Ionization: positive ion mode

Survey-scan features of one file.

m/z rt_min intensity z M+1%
179.046 1.47 3.3e2 1 12
745.131 1.49 3.2e2 1 31
411.004 1.56 2.9e2 - -
196.040 1.57 1.2e3 - -
358.090 1.57 1.2e3 1 20
396.048 1.57 3.3e2 1 18
491.970 1.57 2.5e2 1 29
795.137 1.58 3.8e2 1 29
928.005 1.58 3.0e2 1 70
491.966 1.58 2.6e2 1 29
332.126 1.84 9.1e2 1 23
613.157 1.88 2.3e2 - -
307.074 1.89 3.5e2 2 29
182.078 1.89 2.1e2 1 12
132.098 1.97 3.8e2 - -
372.108 1.98 2.9e2 - -
210.059 1.99 3.2e2 1 11
121.063 2.01 2.0e2 - -
132.098 2.05 3.7e2 1 11
538.120 2.32 3.9e2 1 30
146.060 2.38 4.1e2 1 14
226.064 2.41 8.1e2 - -
209.041 2.41 2.9e2 - -
180.062 2.41 1.8e2 - -
210.071 2.43 3.6e2 - -
240.045 2.55 5.4e2 1 15
120.076 2.57 5.6e2 - -
308.127 2.66 2.8e2 - -
238.090 2.82 2.3e2 - -
400.141 2.83 1.9e2 - -
188.108 2.83 1.9e2 - -
192.138 2.90 2.8e2 - -
342.097 3.08 8.4e2 - -
180.047 3.08 7.2e2 1 11
536.122 3.08 5.4e2 - -
324.088 3.08 4.6e2 1 22
162.038 3.08 3.7e2 1 14
763.150 3.08 3.6e2 1 40
616.079 3.08 1.8e2 - -
395.010 3.09 3.2e2 1 30
132.046 3.09 2.9e2 - -
475.975 3.09 2.6e2 1 31
191.030 3.23 2.7e2 - -
188.067 3.24 3.8e2 - -
414.152 3.36 1.2e3 1 22
252.102 3.36 1.0e3 - -
862.219 3.36 4.4e2 1 40
202.122 3.36 4.0e2 1 15
422.017 3.36 2.0e2 1 40
207.052 3.37 1.1e3 - -
369.104 3.37 7.6e2 1 23
130.063 3.37 3.7e2 1 14
817.164 3.37 2.6e2 1 39
498.162 3.37 2.3e2 1 29
208.060 3.37 2.2e2 - -
502.981 3.37 2.3e2 1 29
353.997 3.42 2.1e2 - -
139.037 3.42 1.8e2 - -
207.059 3.43 4.4e2 - -
225.072 3.43 2.4e2 - -
249.083 3.50 1.8e2 - -
277.159 3.63 5.5e2 - -
741.214 3.74 2.1e3 1 38
595.156 3.74 5.3e2 1 32
433.105 3.74 3.6e2 - -
664.100 3.83 4.4e2 - -
790.267 3.83 3.8e2 1 38
607.133 3.83 3.5e2 2 64
827.160 3.83 2.9e2 1 41
411.079 3.83 1.9e2 1 22
665.107 3.84 4.4e2 1 27
208.069 3.84 4.4e2 1 23
635.147 3.84 4.0e2 1 33
404.148 3.84 4.0e2 1 20
387.120 3.84 3.4e2 - -
440.033 3.84 3.0e2 - -
795.221 3.84 2.8e2 1 44
226.078 3.84 2.7e2 1 22
441.037 3.84 2.7e2 1 22
386.113 3.84 2.6e2 - -
425.077 3.84 2.0e2 - -
224.065 3.84 1.9e2 - -
919.113 3.86 2.4e2 - -
399.112 3.88 1.3e3 1 22
237.063 3.88 9.6e2 1 18
160.072 3.88 5.7e2 1 15
877.181 3.88 2.9e2 1 51
532.989 3.88 2.5e2 1 29
207.057 3.97 7.8e2 - -
404.146 3.97 6.0e2 1 24
440.031 3.97 2.4e2 - -
225.071 3.98 4.9e2 - -
611.153 3.98 2.3e2 1 32
207.134 4.02 2.8e2 1 20
1343.342 4.16 4.8e2 1 61
354.113 4.17 1.8e2 1 25
595.155 4.26 1.6e3 1 31
433.105 4.26 2.7e2 - -
162.053 4.28 1.9e2 - -
236.177 4.34 5.9e2 - -
237.065 4.47 4.0e2 - -
160.073 4.47 3.6e2 1 16
207.134 4.56 1.8e2 1 16
579.159 4.61 2.2e3 1 31
433.101 4.61 1.2e3 1 26
207.048 4.90 1.6e3 - -
1075.153 4.90 8.0e2 1 49
340.070 4.90 6.9e2 - -
735.076 4.90 5.7e2 1 36
698.184 4.90 4.0e2 1 38
1045.190 4.90 3.9e2 1 52
341.079 4.90 3.7e2 1 23
1415.232 4.90 3.7e2 1 75
207.411 4.90 2.8e2 - -
1074.147 4.90 2.7e2 - -
705.116 4.90 2.4e2 1 39
207.477 4.90 2.1e2 - -
703.138 4.90 1.9e2 1 35
647.114 4.90 1.4e3 1 32
208.068 4.90 5.3e2 - -
323.070 4.90 2.8e2 1 19
175.036 4.90 2.6e2 1 15
225.073 4.90 2.2e2 1 17
1046.190 4.90 2.0e2 1 41
325.049 4.91 2.1e2 - -
436.173 4.92 2.7e2 1 24
239.088 4.92 2.0e2 1 23
469.174 4.94 1.8e2 1 26
379.086 4.96 3.3e2 - -
207.054 4.97 1.2e3 - -
394.999 4.97 2.3e2 1 27
358.106 4.98 4.7e2 1 19
734.067 4.98 2.4e2 - -
435.017 4.99 3.0e2 1 47
178.033 5.02 2.3e2 - -
114.035 5.03 1.8e2 1 13
575.164 5.42 1.4e3 1 35
465.086 5.42 4.5e2 - -
1202.377 5.42 2.1e2 1 61
369.107 5.73 1.1e3 1 22
370.113 5.74 2.4e2 1 22
207.062 5.74 1.9e2 - -
201.044 7.13 2.2e2 - -
158.959 7.74 2.5e2 - -
418.214 8.93 2.5e2 1 29
404.198 8.93 1.9e2 1 32
387.169 8.94 1.2e3 1 30
282.272 14.96 3.8e2 1 26
621.257 15.14 1.7e3 1 39
620.251 15.14 5.4e2 - -
111.014 15.20 9.0e2 - -
112.013 15.25 5.1e2 - -
139.986 15.28 2.9e2 - -
184.982 15.28 2.3e2 - -
111.519 15.31 1.8e2 - -
100.506 15.34 2.8e2 - -
593.265 15.39 2.8e2 1 52
482.432 15.44 2.3e2 - -
508.472 15.50 1.9e2 - -
496.466 15.53 1.8e2 - -
564.533 15.64 1.8e2 1 52
534.480 15.64 2.0e2 - -
520.470 15.65 1.8e2 - -
570.452 15.66 1.8e2 - -
482.428 15.67 2.2e2 - -
484.375 15.68 1.9e2 - -
572.462 15.69 1.9e2 - -
489.394 15.70 1.9e2 - -
508.471 15.72 1.9e2 - -
614.488 15.73 1.8e2 - -
566.543 15.73 1.8e2 - -
570.454 15.76 1.8e2 - -
524.499 15.78 2.3e2 - -
440.356 15.78 2.0e2 - -
536.498 15.80 2.5e2 - -
564.532 15.80 2.4e2 - -
521.467 15.80 1.8e2 - -
548.499 15.80 2.2e2 - -
560.496 15.80 1.8e2 - -
522.483 15.83 2.3e2 - -
510.482 15.83 2.1e2 - -
562.517 15.83 2.1e2 - -
590.545 15.84 1.8e2 - -
475.385 15.84 1.8e2 - -
395.212 15.85 2.8e2 1 27
522.478 15.85 2.4e2 - -
572.459 15.85 2.2e2 - -
552.531 15.86 2.3e2 1 53
592.551 15.86 1.9e2 - -
549.490 15.86 1.8e2 - -
574.513 15.86 1.8e2 - -
529.418 15.86 1.8e2 - -
538.516 15.86 2.3e2 - -
520.464 15.86 1.9e2 - -
445.333 15.86 1.8e2 - -
534.484 15.87 2.1e2 - -
563.494 15.87 1.9e2 - -
505.433 15.87 1.8e2 - -
408.919 15.88 1.9e2 1 25
529.424 15.89 2.2e2 - -
576.531 15.89 2.1e2 - -
592.563 15.89 2.0e2 - -
523.474 15.89 1.9e2 - -
537.491 15.89 1.8e2 - -
600.496 15.91 1.9e2 - -
519.440 15.91 1.9e2 - -
468.400 15.92 1.9e2 - -
508.467 15.92 1.9e2 - -
496.458 15.92 1.8e2 - -
440.352 15.93 2.2e2 - -
550.515 15.96 2.4e2 - -
521.463 15.96 1.9e2 - -
547.466 16.02 1.8e2 - -
578.546 16.02 2.5e2 - -
284.288 16.03 4.5e2 1 25
554.548 16.04 1.8e2 - -
606.577 16.04 1.8e2 - -
482.421 16.05 2.3e2 - -
509.461 16.07 2.0e2 - -
594.573 16.07 2.0e2 - -
606.574 16.07 1.8e2 1 47
310.298 16.07 1.2e3 - -
311.307 16.07 3.9e2 1 14
580.552 16.07 2.1e2 - -
423.349 16.07 2.0e2 - -
454.377 16.07 1.8e2 - -
435.358 16.08 2.0e2 - -
507.447 16.08 1.9e2 - -
426.385 16.09 2.2e2 - -
549.488 16.09 2.0e2 - -
533.461 16.09 1.9e2 - -
590.537 16.10 2.0e2 - -
574.508 16.10 1.9e2 - -
535.476 16.11 2.0e2 - -
477.399 16.11 1.9e2 - -
517.429 16.11 1.8e2 - -
531.412 16.12 3.7e2 - -
532.435 16.13 2.1e2 - -
445.327 16.13 2.2e2 - -
545.456 16.13 1.8e2 - -
440.357 16.14 2.2e2 - -
550.519 16.14 2.1e2 - -
491.415 16.14 1.9e2 - -
572.453 16.15 2.2e2 - -
548.490 16.15 2.0e2 - -
496.455 16.15 1.8e2 - -
484.377 16.16 2.5e2 - -
559.464 16.16 1.9e2 - -
615.500 16.16 1.8e2 - -
459.350 16.16 1.8e2 - -
529.420 16.17 2.1e2 - -
550.512 16.18 2.1e2 - -
547.468 16.18 1.8e2 - -
566.545 16.18 2.3e2 - -
468.396 16.18 2.0e2 - -
600.497 16.18 2.0e2 - -
534.476 16.18 1.9e2 - -
590.546 16.18 1.9e2 - -
526.424 16.18 1.8e2 - -
557.449 16.18 1.8e2 - -
658.513 16.21 1.8e2 - -
523.474 16.22 1.9e2 - -
489.400 16.22 1.8e2 - -
336.317 16.23 3.7e2 1 25
465.394 16.23 1.9e2 - -
524.489 16.24 2.1e2 - -
519.445 16.24 1.9e2 - -
528.409 16.24 2.4e2 - -
580.559 16.24 2.1e2 - -
435.356 16.24 1.9e2 - -
564.532 16.25 2.0e2 - -
526.427 16.25 1.9e2 - -
479.415 16.25 1.8e2 - -
592.559 16.26 2.0e2 - -
573.467 16.28 1.9e2 - -
538.514 16.29 2.1e2 - -
449.370 16.29 2.0e2 - -
628.187 16.29 2.1e2 3 66
489.399 16.30 1.8e2 - -
531.432 16.31 2.2e2 - -
604.549 16.31 2.0e2 - -
592.555 16.31 1.9e2 - -
463.384 16.31 1.8e2 - -
608.574 16.35 2.3e2 - -
607.265 16.36 6.7e3 - -
608.287 16.36 3.5e3 1 26
1213.563 16.36 6.4e2 1 74
639.271 16.36 2.8e2 1 46
606.272 16.37 1.1e3 - -
655.267 16.37 3.0e2 1 48
1212.557 16.37 2.1e2 - -
629.261 16.37 1.9e2 1 51
607.545 16.38 1.9e2 - -
461.369 16.41 1.9e2 - -
465.396 16.41 1.8e2 - -
435.356 16.41 1.8e2 - -
547.458 16.42 2.1e2 - -
550.510 16.42 1.8e2 - -
484.380 16.43 2.6e2 - -
578.542 16.43 2.0e2 - -
482.416 16.43 2.0e2 - -
876.651 16.43 1.9e2 1 67
447.354 16.46 2.0e2 - -
477.399 16.46 1.9e2 - -
832.622 16.46 3.0e2 1 50
440.354 16.46 2.5e2 - -
552.520 16.46 1.8e2 - -
529.421 16.47 2.1e2 - -
788.597 16.49 3.5e2 1 50
454.375 16.49 1.9e2 - -
545.453 16.49 1.8e2 - -
517.429 16.49 1.8e2 - -
528.403 16.50 2.4e2 - -
580.553 16.50 2.0e2 - -
445.322 16.50 1.9e2 - -
482.410 16.50 1.8e2 - -
542.420 16.51 1.9e2 - -
744.572 16.51 4.3e2 1 48
535.461 16.52 2.3e2 - -
571.461 16.52 1.8e2 - -
379.296 16.52 1.8e2 - -
487.372 16.52 1.8e2 - -
423.353 16.52 1.8e2 - -
549.476 16.54 2.1e2 - -
479.410 16.54 1.9e2 - -
447.314 16.56 5.8e2 - -
700.550 16.56 4.8e2 1 47
564.519 16.56 2.2e2 - -
565.490 16.56 2.1e2 - -
101.068 16.57 4.5e2 - -
592.556 16.57 1.9e2 - -
491.408 16.57 1.8e2 - -
454.371 16.57 1.9e2 - -
548.483 16.57 1.8e2 - -
656.527 16.58 5.0e2 1 52
533.452 16.59 1.9e2 - -
563.485 16.59 1.9e2 - -
561.474 16.59 1.9e2 - -
537.487 16.59 1.8e2 - -
606.560 16.60 2.1e2 - -
658.515 16.61 2.0e2 - -
578.542 16.61 1.9e2 - -
562.495 16.62 1.9e2 - -
503.406 16.62 1.9e2 - -
612.499 16.62 4.5e2 1 57
568.473 16.62 4.2e2 - -
667.189 16.62 3.5e2 - -
668.193 16.62 2.9e2 - -
440.358 16.62 2.4e2 - -
575.471 16.62 2.1e2 - -
669.187 16.63 2.6e2 1 57
573.453 16.63 2.6e2 - -
569.469 16.64 2.3e2 - -
482.414 16.64 2.0e2 - -
592.547 16.64 1.9e2 - -
538.486 16.65 2.7e2 - -
441.356 16.66 2.0e2 - -
557.453 16.66 1.8e2 - -
524.457 16.67 3.6e2 - -
529.416 16.67 2.6e2 - -
570.458 16.67 2.3e2 - -
480.418 16.67 2.2e2 - -
481.415 16.67 1.8e2 - -
485.376 16.68 2.5e2 1 37
525.453 16.68 2.4e2 - -
592.560 16.68 1.8e2 - -
447.343 16.68 2.3e2 - -
803.533 16.69 3.4e2 1 45
576.512 16.69 1.8e2 - -
391.272 16.70 1.7e3 1 34
413.259 16.70 5.8e2 1 33
149.020 16.70 4.8e2 - -
279.154 16.70 2.6e2 - -
468.396 16.71 1.8e2 - -
393.297 16.73 3.1e2 - -
371.304 16.73 2.8e2 1 28
524.468 16.73 2.5e2 - -
606.563 16.73 2.0e2 - -
622.581 16.73 1.8e2 - -
607.540 16.75 1.8e2 - -
440.350 16.76 2.2e2 - -
570.451 16.76 2.1e2 - -
538.499 16.76 2.1e2 - -
579.510 16.76 2.0e2 - -
493.430 16.76 1.8e2 - -
517.428 16.80 2.0e2 - -
624.190 16.81 2.3e2 1 53
550.502 16.81 2.1e2 - -
592.551 16.81 2.0e2 - -
610.174 16.82 1.3e3 1 60
571.464 16.83 2.0e2 - -
548.484 16.83 1.8e2 - -
482.410 16.85 2.1e2 - -
559.458 16.85 2.1e2 - -
590.533 16.85 2.0e2 - -
545.450 16.85 1.8e2 - -
578.531 16.86 2.1e2 - -
565.497 16.86 2.0e2 - -
607.533 16.86 2.0e2 - -
561.468 16.87 2.3e2 - -
